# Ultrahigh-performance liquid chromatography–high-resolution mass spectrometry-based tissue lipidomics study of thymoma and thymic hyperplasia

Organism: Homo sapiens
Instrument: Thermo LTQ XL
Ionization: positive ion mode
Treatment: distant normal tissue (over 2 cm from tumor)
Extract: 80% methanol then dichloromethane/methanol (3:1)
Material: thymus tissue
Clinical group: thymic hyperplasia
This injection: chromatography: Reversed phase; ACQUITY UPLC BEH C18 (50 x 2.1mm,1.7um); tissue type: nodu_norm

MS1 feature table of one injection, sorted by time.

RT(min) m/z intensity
0.89 119.825 5.5e3
0.89 744.537 4.8e3
0.89 196.842 4.2e3
0.89 150.112 4.1e3
0.89 1111.634 4.0e3
0.90 478.276 6.7e4
0.90 478.313 3.8e4
0.90 688.517 2.1e4
0.90 479.307 2.0e4
0.90 320.258 1.8e4
0.90 548.298 1.5e4
0.90 392.257 7.3e3
0.90 370.294 6.0e3
0.90 302.269 4.6e3
0.90 466.291 4.4e3
0.90 196.681 3.7e3
0.90 682.235 3.6e3
0.90 151.061 3.0e3
0.92 480.155 6.1e4
0.92 508.186 5.5e4
0.92 644.492 3.2e4
0.92 463.129 3.1e4
0.92 384.346 2.7e4
0.92 524.296 2.7e4
0.92 502.313 2.4e4
0.92 348.289 2.3e4
0.92 494.418 1.5e4
0.92 576.328 1.3e4
0.92 341.352 1.1e4
0.92 482.152 9.5e3
0.92 414.320 9.5e3
0.92 524.429 8.8e3
0.92 172.133 8.7e3
0.92 375.320 8.6e3
0.92 973.621 8.4e3
0.93 600.466 5.2e4
0.93 312.325 2.4e4
0.93 242.284 2.2e4
0.93 682.360 1.4e4
0.93 654.329 1.3e4
